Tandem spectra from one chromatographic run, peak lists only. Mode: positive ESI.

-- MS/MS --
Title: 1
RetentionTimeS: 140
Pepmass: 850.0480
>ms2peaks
80.9481: 78
185.9492: 58
188.0738: 48
227.9295: 48
263.0025: 74
270.1048: 62
299.9201: 55
299.9429: 106
320.1065: 53
348.9750: 51
359.9450: 58
381.2263: 58
563.9601: 51
564.0311: 65
675.9818: 141
807.9973: 999
809.0042: 185
850.0470: 251

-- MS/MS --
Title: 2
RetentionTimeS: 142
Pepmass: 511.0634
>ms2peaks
97.0262: 94
130.0605: 74
164.9599: 191
182.9771: 185
218.9943: 85
260.9788: 91
277.0007: 125
290.8715: 77
294.9959: 77
310.9662: 88
313.0069: 80
390.9857: 85
409.0280: 999
410.0374: 131
413.9857: 85
419.0248: 74
427.0415: 179
452.0731: 88

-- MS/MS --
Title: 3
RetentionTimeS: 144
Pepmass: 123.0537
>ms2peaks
78.0403: 79
96.0456: 39
123.0532: 999

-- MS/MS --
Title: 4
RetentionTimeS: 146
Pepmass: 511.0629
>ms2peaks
97.0291: 66
164.9637: 247
182.9698: 146
200.9819: 116
214.9358: 71
276.9228: 111
276.9606: 83
294.9915: 96
297.0027: 146
297.3345: 93
298.2556: 68
355.0195: 81
391.0188: 353
409.0308: 999
427.0369: 270
428.9865: 71
451.0414: 250
469.3250: 66

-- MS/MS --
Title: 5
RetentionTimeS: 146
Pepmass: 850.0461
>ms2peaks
228.0725: 67
247.0036: 72
257.9425: 111
291.0703: 72
388.9775: 70
391.9359: 67
409.9370: 64
482.9950: 75
493.8948: 64
618.8476: 70
658.0336: 70
675.9703: 186
762.4839: 106
808.0042: 999
809.0012: 128
810.0293: 86
815.1796: 81
850.0450: 186

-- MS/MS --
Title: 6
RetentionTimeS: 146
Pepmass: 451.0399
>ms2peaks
133.0523: 217
164.9621: 778
172.9552: 148
186.9672: 148
202.0723: 148
248.9495: 162
260.9864: 236
276.9848: 261
278.9866: 182
294.9946: 177
296.1991: 148
297.0000: 148
310.9671: 167
313.0087: 246
391.0245: 433
409.0269: 999
410.0238: 148
427.0524: 266

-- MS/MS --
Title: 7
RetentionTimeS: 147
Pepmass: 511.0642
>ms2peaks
136.9262: 179
164.9595: 637
170.9703: 106
200.9821: 468
243.0437: 121
280.9790: 117
296.9973: 91
308.1340: 106
313.0153: 212
359.0031: 113
390.0497: 113
391.0285: 205
407.0378: 95
408.7908: 121
409.0321: 999
427.0410: 541
451.0518: 176
470.0806: 132

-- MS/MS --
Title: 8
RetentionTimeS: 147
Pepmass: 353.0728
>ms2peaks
97.0275: 999
186.9761: 38
223.0372: 60
227.0627: 160
232.9939: 39
233.0790: 31
241.0524: 55
247.9998: 33
249.8768: 34
267.8820: 32
327.0688: 67
353.0739: 137

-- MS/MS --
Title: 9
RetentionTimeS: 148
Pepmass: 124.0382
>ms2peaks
78.0375: 65
80.0505: 209
122.0168: 80
124.0379: 999

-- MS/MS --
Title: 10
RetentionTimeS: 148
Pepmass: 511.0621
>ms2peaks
164.9610: 415
165.9623: 151
179.0415: 127
182.9708: 278
200.9823: 221
260.9691: 137
280.8550: 231
288.9684: 127
294.9991: 170
321.9702: 132
379.9658: 132
391.0073: 189
391.0348: 236
409.0330: 999
427.0411: 618
451.0461: 137
469.0479: 179
495.1006: 278

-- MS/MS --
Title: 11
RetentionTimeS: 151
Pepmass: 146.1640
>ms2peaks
84.9601: 436
85.0295: 67
87.0406: 67
98.9749: 999
101.0609: 60
106.9640: 83
112.1140: 176
113.1142: 63
116.9863: 456
117.9909: 70
118.0659: 107
124.9542: 103
124.9752: 87
127.9989: 53
129.1356: 280
130.1352: 90
134.9947: 93
146.1643: 596

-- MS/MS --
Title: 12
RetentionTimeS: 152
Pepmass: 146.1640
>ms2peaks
76.0369: 86
84.9598: 448
91.0552: 105
98.9733: 867
99.9769: 201
102.9697: 86
115.0576: 96
116.9831: 201
119.0663: 76
125.0190: 112
129.1405: 155
133.9577: 56
133.9785: 102
146.1633: 999

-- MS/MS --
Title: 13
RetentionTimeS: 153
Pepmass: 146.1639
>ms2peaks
84.9576: 140
98.0976: 63
98.9757: 647
112.1146: 67
116.9869: 54
118.0631: 301
119.0690: 95
119.9747: 89
127.0711: 70
134.9937: 86
146.1639: 999

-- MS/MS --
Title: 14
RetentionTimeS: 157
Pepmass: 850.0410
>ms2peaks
245.1018: 88
249.0561: 82
299.9250: 67
359.9414: 85
368.9762: 79
412.4572: 79
431.9306: 61
432.0601: 64
520.5333: 88
550.0357: 67
624.8897: 79
675.9881: 164
689.3914: 73
742.9430: 105
756.4218: 96
808.0037: 999
808.9988: 175
850.0443: 286

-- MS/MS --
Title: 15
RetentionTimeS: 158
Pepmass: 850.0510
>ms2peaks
227.9244: 76
278.9948: 99
286.0108: 67
330.9515: 82
448.0365: 82
451.9587: 64
492.8885: 82
529.5934: 105
538.9337: 64
563.9673: 82
675.9812: 158
712.0258: 96
756.9730: 76
758.3883: 85
808.0009: 999
808.9914: 67
848.2366: 79
850.0466: 546

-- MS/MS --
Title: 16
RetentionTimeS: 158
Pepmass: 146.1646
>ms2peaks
84.0813: 53
84.9601: 189
85.9454: 62
96.9903: 41
98.9751: 488
99.0403: 86
101.0203: 53
103.0010: 65
112.1102: 124
116.9837: 142
118.0647: 420
128.9962: 74
135.0001: 71
143.0033: 74
146.1642: 999

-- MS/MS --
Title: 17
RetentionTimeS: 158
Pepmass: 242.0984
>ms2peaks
98.9695: 500
102.9658: 599
134.9998: 425
150.9482: 799
155.9717: 699
158.0104: 475
165.0549: 450
173.9849: 325
177.0054: 999
182.0126: 799
182.9615: 524
182.9946: 524
196.9967: 500
200.0258: 425
201.0238: 475
207.2659: 774
217.0702: 550
230.9515: 375

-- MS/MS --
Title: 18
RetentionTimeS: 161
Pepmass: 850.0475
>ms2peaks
175.9878: 125
212.8939: 89
232.1289: 97
259.9772: 116
287.9796: 136
390.9946: 77
441.9831: 77
583.9750: 89
590.8672: 86
591.9239: 91
659.9506: 77
686.1165: 89
696.1710: 86
714.9532: 97
786.3882: 83
808.0053: 999
809.0048: 188
850.0435: 365

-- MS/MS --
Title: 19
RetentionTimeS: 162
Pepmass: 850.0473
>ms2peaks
155.9743: 102
227.0232: 78
245.9393: 99
249.0593: 81
389.9324: 75
440.9782: 145
502.7816: 73
505.8413: 87
563.9747: 148
655.9727: 81
672.0869: 93
752.1162: 84
766.4934: 78
807.8174: 78
807.9981: 999
808.0779: 90
808.9999: 75
850.0389: 453

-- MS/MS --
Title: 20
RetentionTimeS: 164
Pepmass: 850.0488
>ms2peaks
236.9578: 65
319.9185: 81
357.9494: 65
394.8819: 83
423.9144: 65
429.9348: 78
441.9849: 60
450.0848: 81
519.7128: 78
543.9648: 73
554.0707: 65
577.0875: 83
641.0261: 62
675.9713: 107
734.8652: 65
807.9969: 999
808.9704: 135
850.0505: 515

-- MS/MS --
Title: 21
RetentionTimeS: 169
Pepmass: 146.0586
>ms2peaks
81.0332: 56
84.9565: 104
85.9398: 50
98.9741: 201
100.9812: 69
113.0079: 56
116.9829: 91
117.0660: 32
118.0608: 181
119.0721: 80
123.0052: 39
126.9757: 58
128.9546: 52
129.1397: 82
134.9930: 110
141.0093: 35
146.0595: 999

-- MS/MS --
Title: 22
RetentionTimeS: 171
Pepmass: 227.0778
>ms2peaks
98.9691: 146
140.0024: 409
156.9780: 85
157.9870: 82
158.0148: 143
162.8917: 99
167.0070: 228
167.0823: 82
182.0542: 117
182.9769: 88
185.0523: 93
185.9828: 117
188.0906: 85
200.9799: 123
203.0088: 108
203.9962: 96
218.0218: 85
227.0776: 999

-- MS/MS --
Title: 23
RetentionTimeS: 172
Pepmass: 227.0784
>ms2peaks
97.0287: 42
98.9728: 119
113.9587: 46
116.9823: 52
125.9840: 79
130.9996: 52
139.9995: 172
143.9702: 46
149.0079: 42
158.0113: 246
162.9881: 44
176.0227: 97
183.9748: 63
184.2049: 61
189.0057: 46
210.0556: 69
216.9799: 50
227.0807: 999

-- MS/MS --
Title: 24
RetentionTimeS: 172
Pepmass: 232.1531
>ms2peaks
85.0271: 167
98.9793: 153
109.0535: 72
156.9563: 68
158.0152: 65
167.9260: 61
173.0811: 218
174.0105: 82
174.9892: 58
183.1247: 72
192.9700: 82
199.9746: 119
208.9718: 157
211.9143: 72
214.9652: 41
216.0379: 82
232.1516: 999

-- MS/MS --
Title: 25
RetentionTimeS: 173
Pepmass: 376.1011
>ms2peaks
97.0298: 97
119.0353: 37
136.0607: 999
137.0619: 88
376.1025: 689

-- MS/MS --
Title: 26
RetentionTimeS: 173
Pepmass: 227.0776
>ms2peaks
98.9598: 54
98.9759: 158
113.9529: 47
118.9181: 68
125.9906: 77
130.0613: 47
139.9972: 137
147.0289: 77
150.0511: 61
153.0088: 58
185.9276: 61
186.0110: 61
191.0180: 58
200.9804: 54
204.0262: 100
221.0382: 70
224.9666: 58
227.0749: 999

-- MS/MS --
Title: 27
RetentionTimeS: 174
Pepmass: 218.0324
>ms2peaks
83.0849: 121
97.0242: 143
97.0634: 121
98.9736: 769
116.9830: 177
149.0139: 98
155.9779: 117
156.9735: 294
158.9954: 569
173.9847: 207
174.0244: 98
174.9842: 102
177.0086: 999
188.0600: 113
195.0160: 686
197.0347: 113
207.0998: 117
213.0408: 140

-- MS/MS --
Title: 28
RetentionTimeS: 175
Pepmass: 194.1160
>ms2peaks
89.0618: 51
102.9641: 36
110.9678: 33
122.0564: 60
132.9668: 52
135.0407: 452
136.0453: 56
140.9552: 31
147.9896: 43
150.0540: 81
152.0428: 69
153.9769: 237
166.0787: 43
168.9777: 36
171.9892: 181
175.9696: 49
184.9332: 38
194.1162: 999

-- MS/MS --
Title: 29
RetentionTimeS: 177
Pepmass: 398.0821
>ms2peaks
119.0120: 95
136.0607: 147
147.0537: 37
148.9962: 162
149.0686: 34
152.0598: 37
158.0406: 205
250.0915: 132
257.1182: 34
263.0252: 72
268.0737: 99
272.0760: 56
275.9192: 41
284.1213: 33
298.8741: 42
377.1075: 36
380.1332: 48
398.0850: 999

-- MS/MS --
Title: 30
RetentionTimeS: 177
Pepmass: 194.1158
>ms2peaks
98.9742: 39
109.9889: 110
129.9878: 35
132.1001: 50
132.9198: 43
134.9970: 52
135.0430: 471
140.9555: 45
142.9532: 34
148.9729: 61
150.0527: 224
153.9761: 188
156.9940: 34
164.9816: 56
171.9877: 142
174.9804: 41
187.0467: 43
194.1166: 999

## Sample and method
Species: Mus musculus
Acquired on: Bruker impact HD (Q-TOF)
Preparation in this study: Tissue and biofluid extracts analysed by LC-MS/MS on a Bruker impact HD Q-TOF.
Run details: time: embryonic day 17.5
Study: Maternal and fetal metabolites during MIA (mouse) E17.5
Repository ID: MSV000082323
